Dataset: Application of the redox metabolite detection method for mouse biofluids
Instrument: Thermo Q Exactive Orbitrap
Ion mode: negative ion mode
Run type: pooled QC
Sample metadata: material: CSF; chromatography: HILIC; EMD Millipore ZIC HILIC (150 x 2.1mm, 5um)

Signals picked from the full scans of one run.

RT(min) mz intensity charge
7.32 219.032 1.8e5 -
7.32 222.915 4.4e4 -
7.32 279.036 4.0e4 -
7.32 169.087 3.9e4 -
7.32 218.036 3.7e4 -
7.32 170.082 2.3e4 -
7.32 149.061 2.2e4 -
7.32 286.970 2.2e4 -
7.32 207.997 1.8e4 -
7.34 100.986 2.4e5 -
7.34 206.031 2.3e5 -
7.34 103.999 3.4e4 -
7.34 155.071 3.4e4 -
7.34 304.981 2.5e4 -
7.34 262.153 2.2e4 -
7.34 228.013 2.0e4 -
7.34 233.030 1.8e4 -
7.37 138.986 1.4e5 -
7.37 229.987 9.3e4 -
7.37 260.993 6.0e4 -
7.37 208.993 5.4e4 -
7.37 320.896 3.9e4 -
7.37 123.999 2.6e4 -
7.37 201.113 2.6e4 -
7.37 123.045 2.0e4 -
7.39 215.067 3.1e4 -
7.39 172.025 2.2e4 -
7.39 140.966 1.9e4 -
7.42 172.958 1.5e5 -
7.42 366.997 7.9e4 1
7.42 330.047 7.7e4 -
7.42 162.041 3.6e4 -
7.42 309.174 2.6e4 -
7.42 213.150 2.0e4 -
7.42 460.901 1.9e4 -
7.44 120.070 7.4e4 -
7.44 151.996 6.0e4 -
7.44 224.083 4.4e4 -
7.44 134.047 2.8e4 -
7.44 166.023 2.0e4 -
7.47 96.977 1.1e5 -
7.47 275.002 6.7e4 -
7.47 156.943 6.6e4 -
7.47 93.001 4.6e4 -
7.47 169.087 3.8e4 -
7.47 189.004 2.4e4 -
7.47 183.139 1.8e4 -
7.49 145.014 1.5e5 -
7.49 180.067 8.6e4 -
7.49 221.182 3.5e4 -
7.49 144.030 2.3e4 -
7.49 180.958 2.0e4 -
7.49 257.961 1.8e4 -
7.52 190.094 1.5e5 -
7.52 154.947 5.5e4 -
7.52 151.061 5.4e4 -
7.52 212.075 3.0e4 -
7.52 297.953 2.7e4 -
7.52 221.118 2.0e4 -
7.54 426.937 1.5e5 -
7.54 416.947 5.3e4 -
7.54 229.986 5.2e4 -
7.54 341.833 4.4e4 -
7.54 364.992 4.0e4 -
7.54 127.004 3.9e4 -
7.54 260.993 3.7e4 -
7.54 308.981 3.6e4 -
7.54 367.989 3.2e4 -
7.54 199.098 3.1e4 -
7.54 254.933 3.0e4 -
7.54 273.947 2.9e4 -
7.54 165.997 2.9e4 -
7.54 339.835 2.6e4 -
7.54 173.957 2.6e4 -
7.54 232.925 2.4e4 -
7.54 148.994 2.2e4 -
7.54 350.976 2.1e4 -
7.54 218.031 1.9e4 -
7.54 166.066 1.9e4 -
7.54 225.150 1.8e4 -
7.57 164.981 2.4e4 -
7.57 126.020 2.0e4 -
7.59 258.921 5.0e4 -
7.59 191.989 3.2e4 -
7.59 125.061 2.2e4 -
7.59 181.992 1.8e4 -
7.62 78.919 7.7e4 -
7.62 106.996 2.8e4 -
7.62 386.035 2.0e4 -
7.64 271.949 2.3e4 -
7.64 95.980 1.7e5 -
7.64 96.977 1.1e5 -
7.64 211.134 3.1e4 -
7.64 403.061 2.9e4 -
7.64 252.935 2.9e4 -
7.64 142.917 2.3e4 -
7.64 262.153 2.3e4 -
7.64 172.025 1.9e4 -
7.64 404.045 1.8e4 -
7.67 88.004 1.8e5 -
